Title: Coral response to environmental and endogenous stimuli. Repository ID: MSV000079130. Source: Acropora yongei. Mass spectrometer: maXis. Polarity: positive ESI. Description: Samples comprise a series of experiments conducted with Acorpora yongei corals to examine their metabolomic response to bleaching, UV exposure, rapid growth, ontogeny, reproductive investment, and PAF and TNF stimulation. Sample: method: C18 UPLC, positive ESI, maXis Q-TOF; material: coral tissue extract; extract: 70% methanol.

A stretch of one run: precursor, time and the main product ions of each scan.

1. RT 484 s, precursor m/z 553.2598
553.2553=100.0%
158.9664=8.6%
123.0900=6.9%
262.1133=6.8%
358.2475=6.8%
393.9217=6.7%
551.3585=5.6%
260.8969=5.5%
419.1827=5.4%
191.0632=5.3%
358.8806=5.2%
432.2606=4.8%
313.1710=4.7%
206.1095=4.5%
262.9195=4.4%
324.9044=4.1%
421.1938=4.0%
348.9408=3.9%
250.9072=3.8%
292.0969=3.8%
353.2627=3.7%
551.6108=3.7%
456.6685=3.6%
517.3657=3.6%
335.2084=3.2%
316.8834=3.1%
533.3716=2.9%
550.6017=2.8%

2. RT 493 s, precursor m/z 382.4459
382.4412=100.0%
271.3239=16.3%
231.2132=15.4%
324.3260=14.8%
169.0852=14.2%
204.9568=13.4%
317.1738=13.1%
327.0854=10.7%
296.1892=9.2%
165.8261=8.3%
353.9325=8.3%
298.8117=7.4%
380.4356=7.1%

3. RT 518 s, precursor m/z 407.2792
137.0597=100.0%
128.9834=90.6%
405.3351=90.6%
95.0809=87.5%
157.0026=85.9%
242.2771=84.4%
138.9839=78.1%
405.2910=76.6%
149.0855=65.6%
235.2401=65.6%
184.0750=62.5%
348.1751=59.4%
405.2550=59.4%
407.2767=54.7%
179.0684=53.1%
320.1828=29.7%

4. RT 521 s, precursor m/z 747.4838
385.2361=100.0%
386.2437=44.2%
202.9592=12.3%
411.8936=12.3%
336.9232=12.1%
411.4777=11.3%
380.8909=11.1%
381.2872=10.5%
498.8051=10.3%
270.9871=9.7%
567.7892=9.5%
528.8095=9.3%
265.1093=9.1%
469.3017=8.9%
329.1880=8.7%
282.8859=8.5%
282.9662=8.5%
437.8655=8.5%
473.9608=8.5%
425.1906=8.3%
444.8728=8.3%
477.8290=8.3%
107.9665=8.1%
391.9344=7.9%
488.0409=7.9%
387.1464=7.7%
301.1979=7.5%
463.2211=7.5%

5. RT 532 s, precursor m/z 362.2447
266.0847=100.0%
226.9538=91.0%
90.9772=78.5%
232.0491=76.8%
359.4197=73.2%
360.3598=53.6%

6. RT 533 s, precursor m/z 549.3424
549.3403=100.0%
491.3450=34.4%
437.2127=30.6%
489.3151=28.8%
225.0770=23.8%
139.0781=22.6%
207.0644=20.4%
269.1292=18.6%
514.5140=18.3%
179.0768=17.7%
372.2324=17.7%
319.1836=17.0%
490.3299=17.0%
352.3287=16.7%
377.1963=16.1%
439.2128=16.1%
218.1168=15.8%
257.2232=15.8%
547.3711=15.5%
547.4556=14.6%
461.3892=14.2%
185.0758=13.9%
226.0709=13.9%
413.1827=13.9%
167.0717=13.6%
191.1433=13.6%
235.2010=13.6%
433.2673=13.6%

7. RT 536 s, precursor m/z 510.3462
510.3456=100.0%
508.3407=17.6%
467.1982=15.5%
259.9393=13.9%
181.0818=13.2%
469.3648=12.5%
307.9518=11.8%
236.9002=11.6%
306.8980=10.4%
378.2567=10.4%
236.9217=10.2%
179.1055=9.3%
288.9136=9.3%
225.0748=9.0%
430.8707=9.0%
146.1138=8.6%
224.1026=8.3%
504.3699=8.3%
508.5485=8.3%
289.9203=8.1%
244.2683=7.9%
422.7916=7.6%
263.0868=7.4%
359.8042=7.4%
471.7950=7.2%
294.9366=6.5%
449.7703=6.5%
387.8029=6.0%

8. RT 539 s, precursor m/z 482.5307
482.5281=100.0%
464.5215=22.4%
254.2815=21.4%
203.0294=14.0%
158.9662=13.3%
226.2545=13.1%
294.2433=12.9%
258.2756=12.3%
104.1033=11.9%
450.2392=11.9%
270.3182=11.5%
335.1898=11.5%
390.1778=11.5%
255.2965=11.3%
381.2975=11.1%
301.2209=10.9%
205.0848=10.1%
259.2782=10.1%
480.2316=10.1%
232.9199=9.9%
231.2584=9.4%
243.9202=9.4%
465.5094=9.4%
480.5406=9.4%
329.2338=9.0%
466.5234=9.0%
230.2516=8.8%
429.2325=8.8%

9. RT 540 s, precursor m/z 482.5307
482.5279=100.0%
254.2844=23.5%
230.2483=15.9%
226.2555=14.4%
282.3157=9.3%
204.0598=8.9%
329.2493=8.9%
239.1260=8.7%
286.3123=8.6%
145.1027=8.4%
232.2485=8.4%
225.0657=7.8%
242.2939=7.5%
210.9050=7.2%
350.9613=6.9%
259.2754=6.7%
308.3288=6.7%
464.5247=6.7%
255.2953=6.6%
371.7741=6.6%
457.2505=6.6%
240.2660=6.4%
289.2122=6.4%
408.3007=6.4%
168.1763=6.3%
162.0241=5.8%
258.2813=5.8%
296.3255=5.8%

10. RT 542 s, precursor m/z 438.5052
438.5031=100.0%
264.1405=5.9%
418.9624=5.2%
379.1363=4.4%
318.2060=4.3%
353.0568=4.3%
123.1164=4.2%
267.1181=3.8%
163.0800=3.6%
301.2143=3.5%
158.9688=3.4%
393.1950=3.3%
365.2307=3.2%
436.5063=3.1%
305.1646=2.3%
302.2098=2.3%
343.7812=2.2%
435.9465=1.6%

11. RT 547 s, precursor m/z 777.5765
777.5692=100.0%
226.9456=34.5%
175.9607=18.0%
328.9160=17.7%
420.3114=17.1%
283.8965=16.8%
216.9335=16.2%
573.8539=15.9%
336.9153=14.7%
369.8889=14.5%
266.9649=14.2%
287.0370=14.2%
389.8867=14.2%
370.9039=13.9%
588.4238=13.6%
200.9497=13.3%
286.8853=13.0%
461.8282=13.0%
508.2479=13.0%
574.9033=13.0%
390.3073=12.4%
378.9150=12.1%
404.9182=12.1%
446.9049=11.5%
472.8979=11.5%
638.5136=11.5%
709.5263=11.2%
369.4260=10.9%

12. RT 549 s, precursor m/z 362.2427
362.2417=100.0%
158.9634=22.1%
226.9490=18.3%
175.1494=17.1%
190.0502=13.2%
90.9852=11.8%
137.1302=11.8%
357.9927=11.3%
149.0229=11.1%
343.1372=10.3%
320.1557=10.1%
195.1374=8.4%
230.0566=7.5%

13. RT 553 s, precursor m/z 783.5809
393.2996=100.0%
413.2688=60.4%
394.3029=25.3%
414.2712=17.4%
395.3015=4.3%
415.2741=3.8%
301.1378=2.1%
416.2845=1.6%
184.0719=1.5%
431.2702=1.5%
396.2957=1.4%
411.2728=1.3%
410.2967=1.2%
223.1279=1.2%
393.4044=1.1%
187.0390=1.0%
281.1888=1.0%

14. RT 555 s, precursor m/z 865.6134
495.3010=100.0%
393.2981=76.3%
496.3033=36.1%
394.2980=13.2%
474.3482=12.4%
497.3184=9.6%
395.3162=9.3%
107.9688=5.9%
194.7792=5.8%
465.2116=5.6%
658.8424=5.5%
437.1796=5.4%
644.6119=5.4%
434.3255=5.3%
498.8950=5.2%
594.3803=5.1%
772.7707=5.1%
158.9595=5.0%
499.2196=5.0%
536.3289=4.8%
614.7899=4.7%
638.8244=4.7%
494.5704=4.6%
592.9111=4.6%
413.2697=4.5%
458.8549=4.3%
807.5364=4.3%
286.9073=4.2%

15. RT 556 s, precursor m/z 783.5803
393.2973=100.0%
413.2653=66.8%
394.3016=29.9%
414.2677=16.3%
391.2853=12.4%
301.1403=6.8%
226.9565=5.9%
392.2810=5.6%
410.2826=4.8%
294.9354=4.6%
395.3040=4.2%
243.9708=3.9%
184.0723=3.7%
149.8646=3.5%
415.2610=3.4%
415.2871=3.3%
99.0456=3.3%
393.3857=3.2%
472.3591=3.1%
131.1080=2.7%
119.1545=2.6%
189.0116=2.6%
432.8535=2.6%
378.9128=2.6%
409.2621=2.5%
416.2739=2.4%
417.3676=2.4%
447.9129=2.4%

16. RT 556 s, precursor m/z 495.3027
495.2992=100.0%
155.1087=16.7%
266.8685=15.4%
156.9832=14.8%
411.1710=14.3%
437.3327=13.5%
336.7962=12.8%
437.2619=11.5%
184.8865=11.3%
493.3398=11.3%
239.1210=9.8%
337.2017=9.6%
158.9656=9.4%
244.9136=9.1%
324.1954=8.9%
453.1974=8.7%
327.1908=8.5%
139.9668=7.8%
318.7930=7.8%
356.8824=7.4%
378.9980=7.4%
492.2045=7.4%
205.1226=6.5%

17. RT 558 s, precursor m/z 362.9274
158.9650=100.0%
361.3294=44.5%
230.0679=43.1%
295.1115=42.5%
361.2787=41.8%
90.9887=37.7%
189.0495=34.2%
249.1513=34.2%
135.0056=32.9%
208.9305=32.9%
117.1252=31.5%
361.2484=30.8%
90.9735=27.4%
338.7375=27.4%
295.1422=25.3%
232.9293=24.6%
160.9725=23.3%
345.1999=23.3%
357.8597=19.2%
307.1078=13.7%

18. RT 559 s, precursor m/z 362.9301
158.9647=100.0%
243.0538=47.7%
242.2540=45.7%
361.2707=44.4%
149.0258=39.2%
295.1829=36.0%
226.9509=35.3%
338.2098=35.3%
263.2000=34.0%
307.1214=32.0%
229.0062=30.7%
361.2384=30.7%
305.1645=30.1%
265.1732=26.8%
200.9421=24.8%
227.9624=24.2%
295.9527=20.9%
347.1953=19.6%
361.2064=19.6%
261.9713=17.6%
319.2184=15.7%
155.0264=13.7%

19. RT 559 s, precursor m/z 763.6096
393.2944=100.0%
184.0721=83.3%
394.2976=36.6%
200.9483=15.1%
226.9599=13.9%
352.9106=13.6%
106.9490=13.2%
336.9333=13.2%
697.1869=12.7%
337.9244=12.4%
339.1657=12.4%
404.9342=12.4%
692.8637=12.4%
216.9451=12.0%
95.0848=11.7%
243.9357=11.2%
378.9268=11.2%
715.1835=10.8%
216.9246=10.5%
293.0668=10.5%
338.8799=10.5%
382.1763=10.5%
391.2832=10.5%
392.1143=10.5%
394.6800=10.5%
398.2503=10.5%
761.5952=10.5%
354.8950=10.3%

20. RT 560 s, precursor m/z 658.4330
658.4261=100.0%
405.8520=13.4%
216.9334=13.2%
413.1573=13.2%
257.1364=12.8%
134.9985=12.6%
262.9353=12.4%
311.1418=12.2%
270.1448=12.0%
300.2271=12.0%
655.4178=12.0%
243.1376=11.8%
599.4141=11.8%
393.3566=11.6%
598.4083=11.3%
236.1352=11.1%
310.1675=10.9%
439.8192=10.9%
456.2513=10.9%
326.9160=10.7%
486.2833=10.5%
200.9477=10.3%
393.3250=10.1%
403.2102=9.9%
489.3634=9.9%
547.3219=9.9%
247.1446=9.7%
545.4437=9.7%

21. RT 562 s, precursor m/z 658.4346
393.2968=100.0%
216.9366=64.9%
292.1527=49.2%
289.1467=47.7%
311.1667=46.1%
521.0479=41.4%
242.8463=39.8%
342.1156=39.8%
486.2827=39.8%
310.1637=39.1%
572.3923=38.3%
158.9563=37.5%
226.9560=36.7%
259.9238=36.7%
546.2897=36.7%
388.9292=35.9%
460.4572=35.9%
302.8123=35.1%
578.4982=35.1%
336.9268=34.4%
598.4096=34.4%
600.4922=34.4%
232.1342=33.6%
274.2098=33.6%
281.1774=33.6%
471.2297=32.8%
320.2899=31.2%
402.7273=31.2%

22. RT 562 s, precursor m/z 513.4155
513.4134=100.0%
175.9544=15.1%
123.0392=10.6%
511.5833=9.2%
238.9205=8.7%
158.9588=8.6%
193.1209=8.6%
153.0629=8.4%
226.9495=8.2%
200.9564=7.8%
424.1561=7.4%
181.0875=7.1%
511.2773=7.0%
290.2157=6.8%
381.3097=6.7%
385.1744=6.7%
201.1656=6.5%
279.1920=6.2%
203.9097=5.9%
508.4103=5.2%
260.9001=4.8%
493.3873=4.8%
441.3068=4.6%
175.0303=4.4%
497.2894=4.4%
381.7956=4.1%
506.3930=4.1%
242.8370=3.8%

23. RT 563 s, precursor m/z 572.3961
572.3990=100.0%
400.2462=48.5%
248.1286=24.2%
266.1365=20.5%
460.2612=20.5%
461.2819=14.8%
159.9692=14.0%
320.8816=13.3%
514.4504=12.2%
268.1374=11.6%
387.1496=11.4%
570.3131=11.4%
305.1685=11.1%
558.4470=11.1%
317.1741=10.7%
202.1243=10.5%
259.1673=10.5%
318.1638=10.3%
393.8587=9.8%
401.2462=9.8%
273.1170=9.2%
203.1035=9.0%
488.1016=9.0%
327.1469=8.7%
307.2161=8.5%
220.1376=8.3%
291.2271=8.3%
462.3083=8.3%

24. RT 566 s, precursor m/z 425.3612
425.3634=100.0%
176.0087=15.5%
133.0198=15.1%
313.1502=12.0%
233.0905=11.0%
225.1113=10.5%
277.2040=10.3%
289.1287=10.3%
149.0469=10.1%
395.3177=9.9%
277.0023=9.0%
311.2970=8.8%
364.1976=8.8%
249.1798=8.6%
291.9918=7.1%
253.1443=6.9%
365.2161=4.5%
420.2717=3.9%

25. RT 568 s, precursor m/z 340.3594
340.3567=100.0%
107.0704=15.0%
158.1517=14.0%
99.1145=12.7%
328.1657=12.4%
143.0104=9.4%

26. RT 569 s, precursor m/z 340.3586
340.3567=100.0%
211.1395=12.2%
209.0798=9.9%
88.0736=9.6%
186.1842=9.6%
177.0845=8.8%
222.7699=8.6%
213.0437=8.3%
282.1188=6.8%
338.1625=5.8%
265.1828=4.3%
194.8808=3.9%

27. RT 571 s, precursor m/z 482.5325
482.5267=100.0%
254.2887=20.3%
464.5139=15.2%
413.2703=12.6%
226.2491=12.5%
307.1491=11.6%
129.9887=10.4%
467.4950=8.5%
258.2845=8.0%
282.3126=8.0%
281.1101=7.6%
432.7937=7.6%
230.0583=7.5%
259.2820=7.5%
286.3060=7.5%
477.5660=7.3%
414.1568=7.1%
226.9537=6.9%
298.1683=6.8%
243.9977=6.4%
407.4329=6.4%
480.3971=6.2%
343.1317=5.7%
350.9803=5.7%
426.1290=5.4%
480.2139=5.2%
465.5180=3.5%
258.9168=2.8%

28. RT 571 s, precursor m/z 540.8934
200.9503=100.0%
158.9613=19.8%
274.8853=17.0%
252.8769=15.9%
471.3455=15.4%
201.9503=14.9%
388.8382=14.4%
403.2739=14.1%
135.0030=13.9%
226.9537=13.4%
345.1474=12.6%
153.0527=12.3%
393.2971=12.3%
262.9158=12.1%
387.1134=11.8%
238.9077=10.5%
292.8792=10.5%
206.9671=10.3%
389.1836=10.0%
483.1228=9.8%
317.3187=9.3%
374.1689=9.3%
268.8509=9.0%
538.6000=8.2%
268.9385=6.9%
255.2918=6.2%
201.2439=5.4%
407.2039=5.4%

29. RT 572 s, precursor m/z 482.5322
482.5289=100.0%
282.3133=19.3%
230.2574=10.2%
181.0843=10.1%
258.2943=10.1%
106.9612=9.9%
324.3585=9.6%
197.1122=9.4%
90.9751=9.3%
466.5097=8.8%
226.2495=8.5%
286.3021=8.5%
254.2808=8.3%
215.0523=7.8%
249.0595=7.6%
249.1097=7.6%
480.4707=7.6%
182.1920=7.5%
255.3042=7.3%
281.1599=7.3%
264.9265=7.2%
464.5249=7.2%
200.1104=6.8%
158.9634=6.7%
240.2663=6.7%
200.9474=6.5%
238.1114=6.3%
480.5143=6.3%

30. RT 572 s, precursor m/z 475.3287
475.3221=100.0%
319.2249=19.2%
137.0105=16.4%
182.8885=13.3%
264.1625=13.3%
228.2355=13.0%
305.0596=12.7%
179.0654=12.1%
353.0971=11.9%
472.3047=11.9%
238.9013=11.6%
273.1653=11.3%
200.9532=11.0%
269.8599=10.4%
407.2196=10.2%
335.1492=9.3%
473.4039=9.0%
216.9183=8.2%
158.9584=7.9%
266.1750=7.9%
398.2496=5.4%
153.0526=4.5%

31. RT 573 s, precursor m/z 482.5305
482.5289=100.0%
254.2875=18.8%
282.3179=18.6%
230.2487=17.1%
480.5469=16.0%
150.9966=15.3%
381.2238=14.9%
222.1111=12.7%
273.0738=12.5%
445.2576=12.5%
418.2212=12.3%
419.2760=12.3%
464.5081=12.3%
189.1204=12.0%
255.2887=12.0%
171.0276=11.8%
194.9281=11.6%
294.1819=11.2%
237.1026=10.9%
415.2960=10.9%
200.9534=10.7%
242.1952=10.7%
227.2538=10.3%
327.2184=9.6%
234.9166=9.2%
252.1695=9.2%
338.3746=9.2%
442.2935=9.2%

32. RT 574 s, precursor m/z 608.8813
200.9524=100.0%
336.9281=30.6%
158.9662=15.1%
202.9594=15.1%
544.4357=14.5%
321.2234=14.0%
448.8173=14.0%
386.3310=13.8%
262.9225=13.3%
278.1728=13.3%
320.8633=13.3%
238.9172=13.0%
265.1473=13.0%
362.2018=12.8%
197.1154=12.5%
333.9632=12.5%
546.4389=12.5%
226.9550=12.2%
270.9796=12.2%
399.8843=12.2%
268.9360=12.0%
403.1983=12.0%
316.9716=11.7%
352.9034=11.7%
391.3266=11.5%
180.1138=11.2%
253.1122=11.2%
322.1777=11.0%

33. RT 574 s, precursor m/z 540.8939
200.9515=100.0%
538.4178=19.7%
173.0764=15.1%
276.8954=14.2%
201.9607=13.7%
269.0698=13.7%
538.5913=13.7%
237.0934=13.4%
277.1371=12.8%
467.3276=12.5%
261.1506=12.2%
429.2574=11.4%
263.1193=11.1%
270.9931=11.1%
158.9662=10.3%
201.0380=10.3%
470.3656=10.3%
201.1171=9.7%
413.2505=9.7%
268.9360=9.4%
471.3934=8.8%
242.9359=8.3%
382.2892=7.7%
380.7382=7.4%
153.0898=6.0%
201.1989=4.6%
232.9169=4.6%

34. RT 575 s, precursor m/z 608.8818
200.9524=100.0%
336.9245=21.7%
226.9507=20.1%
125.0205=19.0%
404.9185=16.0%
273.1462=14.4%
309.1617=14.4%
202.9614=14.1%
445.3164=14.1%
411.2907=13.5%
545.2534=13.5%
270.8585=12.7%
388.2855=12.7%
322.1548=12.5%
353.1128=12.5%
542.3065=12.2%
606.4266=11.9%
393.2936=11.7%
414.2625=11.7%
310.9313=11.4%
434.2818=11.4%
543.4796=11.4%
158.9600=11.1%
479.4646=11.1%
134.9985=10.8%
193.0737=10.6%
249.1134=10.6%
285.0178=10.6%

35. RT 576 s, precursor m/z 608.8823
200.9540=100.0%
336.9260=20.5%
158.9671=14.4%
465.4711=14.4%
203.0267=14.1%
282.2828=14.1%
322.1578=13.8%
337.8532=13.6%
373.2152=12.8%
233.1387=12.3%
605.4028=12.3%
265.9614=12.0%
254.1518=11.5%
268.9426=11.5%
135.9993=11.3%
226.9495=11.3%
270.8716=11.3%
90.9791=11.0%
306.8809=10.8%
294.9745=10.5%
334.8221=10.5%
422.2684=10.5%
524.2915=10.5%
606.4169=10.5%
187.0952=10.3%
327.0133=10.3%
329.1690=10.0%
364.2007=10.0%

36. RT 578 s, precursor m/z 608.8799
200.9529=100.0%
336.9257=33.1%
158.9612=18.2%
135.0044=18.0%
129.9912=16.4%
268.1078=15.9%
284.9373=15.9%
338.9388=13.8%
446.9076=13.8%
543.3956=13.8%
540.3526=13.3%
191.0686=13.0%
588.6417=13.0%
202.9558=12.8%
380.3423=12.5%
413.2673=12.5%
253.8664=12.2%
491.4262=12.2%
470.8450=12.0%
170.2010=11.7%
475.7461=11.7%
606.4072=11.7%
405.0387=11.2%
605.3588=11.2%
408.3176=10.9%
296.8643=10.7%
417.2492=10.7%
606.6566=10.7%

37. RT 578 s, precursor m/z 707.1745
707.1759=100.0%
200.9529=39.1%
446.8970=29.0%
296.9466=28.3%
216.9232=26.3%
226.9521=26.0%
591.3875=23.0%
704.5977=22.4%
184.8832=20.1%
369.1701=19.7%
282.2695=19.1%
140.9523=18.8%
368.8911=18.8%
296.8986=18.4%
414.7610=17.8%
639.4349=17.8%
227.9595=17.4%
350.8838=17.4%
107.9620=16.8%
336.9230=16.4%
704.4683=16.4%
211.0934=16.1%
362.9292=15.8%
363.3615=15.8%
487.2527=15.8%
410.3026=15.5%
447.9082=15.5%
494.8158=15.1%

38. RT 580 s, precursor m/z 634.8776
226.9526=100.0%
158.9648=37.5%
232.0702=16.7%
129.9911=14.6%
294.9503=14.4%
429.0964=14.1%
431.9291=13.4%
294.9265=11.8%
295.9492=11.8%
353.1912=11.8%
490.4381=11.8%
299.0110=11.6%
311.2401=11.6%
373.1765=11.6%
434.9038=11.6%
332.2994=11.3%
631.6980=11.3%
160.9697=11.1%
310.9312=11.1%
336.9191=10.8%
243.9264=10.5%
280.9034=10.5%
326.8980=10.3%
362.9293=10.3%
506.9881=10.3%
298.9009=10.0%
320.8610=10.0%
573.4703=10.0%

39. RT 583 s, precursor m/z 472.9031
200.9518=100.0%
336.9243=18.4%
303.1580=15.3%
252.8808=15.1%
132.9918=14.8%
158.9618=14.8%
226.9536=14.6%
269.0695=14.1%
270.9760=13.1%
336.9138=12.4%
471.3223=12.1%
293.1653=11.9%
328.8905=11.9%
203.0632=11.7%
249.0251=11.7%
294.8886=11.7%
135.0007=11.4%
184.8910=11.4%
269.1380=11.2%
321.2016=11.2%
406.2967=10.7%
471.2891=10.4%
268.9618=10.2%
203.0235=9.9%
292.9302=9.9%
469.8386=9.7%
468.9633=9.5%
206.9298=9.2%

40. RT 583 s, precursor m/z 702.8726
226.9497=100.0%
362.9213=30.0%
421.8957=18.3%
296.9015=17.7%
143.0699=17.4%
158.9660=16.5%
433.2491=16.5%
294.9337=15.9%
332.9161=15.9%
295.9387=15.6%
410.8624=15.6%
114.1099=15.3%
228.9427=15.0%
430.8416=15.0%
296.9838=14.7%
362.9782=14.7%
336.9261=13.5%
700.5690=13.5%
236.9001=13.2%
200.9525=12.9%
233.1140=12.9%
430.9242=12.9%
227.9531=12.6%
440.7834=12.6%
228.2627=12.3%
568.8351=12.3%
302.8843=12.0%
317.2051=12.0%

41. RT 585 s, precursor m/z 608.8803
200.9537=100.0%
606.4072=52.6%
268.9686=17.7%
135.0008=14.8%
605.4086=13.9%
493.2585=13.6%
606.8871=13.6%
378.9268=13.4%
202.9472=12.9%
233.0809=12.7%
310.9101=12.4%
475.4073=12.4%
210.1113=12.2%
441.2896=12.2%
253.8821=12.0%
338.9202=12.0%
281.0102=11.5%
535.4413=11.5%
542.2599=11.5%
293.1076=11.2%
336.9231=11.2%
402.9984=10.5%
605.7552=10.5%
285.1118=10.3%
184.0992=10.0%
223.0922=10.0%
320.8596=9.6%
405.2268=9.6%

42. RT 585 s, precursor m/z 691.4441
226.9497=100.0%
691.4481=57.1%
216.9250=37.2%
631.4106=36.9%
689.4733=32.9%
353.9134=31.9%
336.9274=28.9%
280.8925=23.6%
325.1603=22.9%
227.9503=20.9%
200.9530=19.9%
269.0959=19.9%
321.1306=19.9%
214.9622=19.6%
459.4237=19.3%
243.9482=18.9%
570.8690=18.9%
622.4338=18.6%
421.8961=17.3%
476.3059=17.3%
273.2250=16.6%
251.0930=16.3%
413.2787=16.3%
393.2185=15.9%
282.8882=15.6%
362.9294=15.6%
191.9277=15.3%
259.9106=15.3%

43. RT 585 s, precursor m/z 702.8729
226.9509=100.0%
216.9264=27.6%
430.9157=27.6%
294.9399=20.8%
320.8596=17.1%
218.9181=14.8%
158.9687=14.5%
386.2371=13.8%
598.8588=13.6%
640.8545=12.9%
362.9344=11.9%
700.5224=11.2%
265.9580=10.8%
292.9407=10.5%
302.7946=10.3%
365.9078=10.3%
233.9141=9.8%
374.8816=9.8%
227.9580=9.6%
378.9074=9.6%
700.3960=9.4%
499.7015=9.1%
500.3913=9.1%
651.8031=9.1%
174.9406=8.9%
394.3124=8.7%
304.9107=8.4%
430.8420=8.4%

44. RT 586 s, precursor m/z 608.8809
200.9510=100.0%
336.9238=37.7%
605.4024=36.7%
606.3964=26.5%
345.1539=17.5%
226.9485=16.0%
406.3279=15.0%
494.2784=15.0%
152.0446=14.5%
381.2924=14.0%
125.9765=13.7%
252.8751=13.0%
606.0520=13.0%
206.1314=12.7%
111.1108=12.2%
364.2032=12.2%
151.0719=11.7%
413.2531=11.7%
330.2446=11.5%
405.8426=11.2%
524.8182=11.0%
201.9512=10.7%
266.8666=10.5%
523.3057=10.5%
493.2701=10.0%
129.9839=9.7%
350.2080=9.5%
393.2882=9.5%

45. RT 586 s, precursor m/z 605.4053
605.3987=100.0%
200.9503=76.2%
603.3869=28.7%
226.9550=26.5%
545.3862=23.5%
603.4927=21.6%
333.9511=21.3%
205.0927=20.4%
603.4288=20.1%
225.0734=19.5%
202.9919=19.2%
207.1355=19.2%
336.9222=19.2%
433.2647=17.4%
124.0384=17.1%
493.2757=16.8%
230.9309=16.2%
363.2770=16.2%
469.3157=16.2%
253.2506=15.9%
159.9684=15.6%
515.4368=15.6%
381.1331=14.9%
448.2004=14.6%
467.2615=14.3%
545.3545=14.3%
268.8502=14.0%
273.0103=14.0%

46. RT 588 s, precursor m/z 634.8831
226.9495=100.0%
158.9627=23.1%
465.9682=22.0%
228.9637=21.5%
200.9502=18.7%
432.9216=17.6%
551.2914=16.2%
258.9581=15.4%
323.0838=14.9%
256.9349=14.3%
599.3838=14.3%
416.0864=13.2%
632.4324=13.2%
285.9520=13.0%
362.8604=12.4%
382.8840=12.1%
192.1149=11.8%
268.9616=11.8%
294.9384=11.8%
165.0910=11.3%
347.1947=11.3%
480.0433=11.0%
363.8468=10.7%
294.8610=10.5%
500.8758=10.5%
411.1526=9.9%
501.4282=9.9%
393.3006=9.6%

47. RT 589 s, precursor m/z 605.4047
605.4061=100.0%
200.9528=94.7%
225.0755=64.3%
545.3901=55.1%
158.9642=26.9%
602.4544=23.8%
336.9260=23.5%
493.2956=22.2%
427.8704=18.0%
226.0921=17.2%
376.2937=17.2%
181.0853=15.8%
433.2574=15.2%
473.1423=15.2%
603.4838=15.2%
493.2581=15.0%
489.3300=14.7%
279.1561=13.9%
129.9893=13.6%
268.9630=13.6%
486.8414=13.3%
161.0537=12.7%
250.1298=12.7%
266.9855=12.7%
296.1216=12.7%
409.3289=12.7%
603.3458=12.7%
207.0623=12.5%

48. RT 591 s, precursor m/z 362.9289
158.9640=100.0%
90.9763=66.1%
284.2964=36.1%
240.0571=32.8%
108.0615=32.2%
207.0793=32.2%
344.2362=30.6%
275.2161=29.5%
317.1990=29.5%
148.1129=29.0%
259.1257=27.3%
338.1044=26.2%
231.0592=25.1%
226.9573=24.6%
109.0963=24.0%
129.9868=24.0%
346.2177=22.9%
217.1361=22.4%
201.0243=21.3%
142.9489=19.1%
232.0737=12.6%
348.8407=9.3%

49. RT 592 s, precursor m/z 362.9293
158.9631=100.0%
226.9516=30.9%
230.0594=20.5%
361.1398=16.2%
227.9659=13.3%
361.2379=12.3%
193.0903=12.1%
221.2282=12.1%
90.9791=11.7%
182.8915=11.7%
109.0649=11.5%
228.9581=10.9%
331.3432=10.9%
272.8864=10.5%
240.0629=9.8%
361.3578=9.8%
206.0865=9.6%
361.1624=9.2%
139.0707=8.8%
159.1168=8.4%
196.9701=8.4%
249.1794=7.0%
293.0328=6.6%
159.0541=4.9%
358.1004=3.7%
229.0515=3.5%

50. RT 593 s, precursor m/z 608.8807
200.9506=100.0%
336.9249=19.5%
270.9820=18.6%
201.9534=17.4%
54.8908=15.8%
606.4119=15.4%
310.9348=14.9%
370.8698=14.0%
179.0684=13.8%
268.1501=13.1%
292.1545=12.8%
605.4091=12.6%
107.9682=12.4%
320.8704=12.4%
322.9807=11.9%
161.0229=11.7%
204.0687=11.7%
547.5142=11.7%
291.8893=11.5%
407.1642=11.2%
193.0765=11.0%
573.3969=11.0%
538.3743=10.8%
540.8708=10.8%
252.8653=10.6%
268.9475=10.6%
249.1417=10.3%
387.8973=10.1%

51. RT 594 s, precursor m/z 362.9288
158.9628=100.0%
90.9765=34.7%
151.0751=23.4%
214.0590=23.4%
348.2164=23.0%
230.0569=22.6%
361.2751=22.6%
156.1387=19.0%
193.0878=18.2%
345.2629=18.2%
360.2620=17.7%
129.9868=17.3%
138.1594=15.7%
226.9539=15.7%
232.1707=13.3%
249.1828=13.3%
242.0655=12.5%
